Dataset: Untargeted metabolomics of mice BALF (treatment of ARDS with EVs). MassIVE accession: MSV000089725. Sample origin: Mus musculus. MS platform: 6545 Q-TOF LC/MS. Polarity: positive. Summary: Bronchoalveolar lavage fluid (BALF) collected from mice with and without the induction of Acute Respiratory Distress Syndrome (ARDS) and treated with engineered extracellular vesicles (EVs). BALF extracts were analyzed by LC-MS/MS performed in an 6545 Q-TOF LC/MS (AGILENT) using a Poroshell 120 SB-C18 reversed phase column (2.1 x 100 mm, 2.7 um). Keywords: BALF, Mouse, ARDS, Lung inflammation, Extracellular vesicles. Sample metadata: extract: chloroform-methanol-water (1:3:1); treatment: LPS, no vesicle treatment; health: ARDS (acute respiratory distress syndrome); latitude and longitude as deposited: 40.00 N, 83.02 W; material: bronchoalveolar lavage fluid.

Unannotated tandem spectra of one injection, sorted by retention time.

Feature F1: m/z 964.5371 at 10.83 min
|m/z|Int.|
|---:|---:|
|964.537|100|
|960.748|9|
|960.879|7|
|962.951|6|
|962.840|6|
|961.962|6|
|962.027|6|
|958.495|6|
|864.602|6|
|961.065|6|
|960.636|5|
|962.498|5|
|862.106|5|
|961.244|5|
|929.977|5|
|945.064|5|
|868.892|5|
|927.636|5|
|730.846|5|
|960.526|5|
|949.978|5|
|856.045|5|
|959.963|5|
|641.863|4|
|844.545|4|
|694.129|4|

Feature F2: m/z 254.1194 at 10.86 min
|m/z|Int.|
|---:|---:|
|254.120|100|
|97.966|37|
|215.947|28|
|89.058|22|
|156.910|11|

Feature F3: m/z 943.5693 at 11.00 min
|m/z|Int.|
|---:|---:|
|943.568|100|
|941.303|12|
|941.803|12|
|941.758|12|
|941.428|7|
|939.563|6|
|936.736|5|
|940.213|5|
|875.546|5|
|743.302|5|
|806.571|5|
|880.511|5|
|879.427|5|
|932.899|5|
|940.987|5|
|939.447|5|
|802.876|5|
|934.216|5|
|879.870|5|
|859.519|4|
|940.368|4|
|767.289|3|
|810.985|3|
|913.350|2|
|485.297|1|
|867.036|1|

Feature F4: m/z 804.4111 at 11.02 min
|m/z|Int.|
|---:|---:|
|802.655|100|
|802.681|91|
|799.742|84|
|802.560|80|
|802.846|58|
|801.457|54|
|802.400|53|
|800.009|51|
|802.785|50|
|802.014|45|
|802.294|45|
|802.183|43|
|802.506|42|
|799.478|38|
|801.904|38|
|793.541|37|
|740.565|36|
|789.625|35|
|748.625|35|
|801.184|34|
|732.471|34|
|790.982|34|
|796.333|34|
|705.176|33|
|766.569|33|

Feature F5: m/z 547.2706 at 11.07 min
|m/z|Int.|
|---:|---:|
|547.271|100|
|524.267|18|
|524.767|5|
|544.621|2|
|537.771|1|
|86.099|1|
|530.485|1|
|544.087|1|
|525.013|1|

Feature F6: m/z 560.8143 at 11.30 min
|m/z|Int.|
|---:|---:|
|560.313|100|
|560.814|58|
|560.923|1|

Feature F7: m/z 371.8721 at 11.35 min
|m/z|Int.|
|---:|---:|
|89.060|100|
|131.062|71|
|152.058|55|
|86.020|50|
|130.047|48|
|73.067|36|
|196.102|32|
|284.132|31|
|174.074|31|
|240.112|28|
|117.049|26|
|108.032|25|
|218.099|17|
|133.086|17|
|315.155|14|
|359.675|14|
|336.162|13|
|262.123|12|
|73.027|9|
|102.043|9|
|321.121|7|
|351.687|7|
|188.101|5|

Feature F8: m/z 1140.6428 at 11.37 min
|m/z|Int.|
|---:|---:|
|1140.637|100|
|1137.532|6|
|982.100|6|
|1138.434|6|
|1137.807|6|
|952.185|6|
|1131.451|5|
|1050.780|5|
|1133.724|4|
|811.283|3|
|1138.758|3|
|1115.298|3|
|1126.579|3|
|189.798|2|
|1138.521|2|
|1137.943|2|
|827.470|1|
|1050.670|1|
|1138.568|1|
|323.169|1|
|573.600|1|
|1093.882|1|

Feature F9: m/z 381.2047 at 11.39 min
|m/z|Int.|
|---:|---:|
|381.206|100|
|352.220|2|
|232.131|2|
|302.159|2|
|124.079|2|
|362.945|1|
|348.966|1|
|349.302|1|
|199.067|1|

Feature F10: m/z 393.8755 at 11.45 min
|m/z|Int.|
|---:|---:|
|393.875|100|
|379.201|7|
|89.060|6|
|196.080|4|
|111.043|3|
|233.067|3|
|321.122|3|
|115.073|2|
|240.118|2|
|67.015|2|
|234.070|1|
|284.146|1|
|372.188|1|
|133.055|1|
|133.082|1|
|183.079|1|
|294.946|1|
|328.162|1|
|69.923|1|
|217.105|1|

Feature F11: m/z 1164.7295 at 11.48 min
|m/z|Int.|
|---:|---:|
|1164.733|100|
|1160.623|10|
|1160.779|7|
|1161.817|6|
|1079.679|6|
|1163.135|6|
|1162.517|5|
|1161.740|5|
|1038.729|5|
|934.899|5|
|1162.631|5|
|1162.166|4|
|1148.410|3|
|661.317|3|
|1160.967|3|
|973.957|2|
|759.444|1|
|1032.576|1|
|1157.904|1|
|1160.909|1|

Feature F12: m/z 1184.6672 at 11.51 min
|m/z|Int.|
|---:|---:|
|1184.667|100|
|799.474|7|
|1136.533|7|
|865.483|7|
|1182.698|7|
|1151.563|7|
|1180.657|7|
|1093.104|7|
|1091.506|6|
|930.341|6|
|1031.063|5|
|719.083|5|
|1181.930|4|
|871.818|4|
|1180.985|3|
|1182.885|3|
|873.415|2|
|197.116|2|
|1182.312|2|
|1156.905|2|
|1168.324|2|
|1177.522|2|
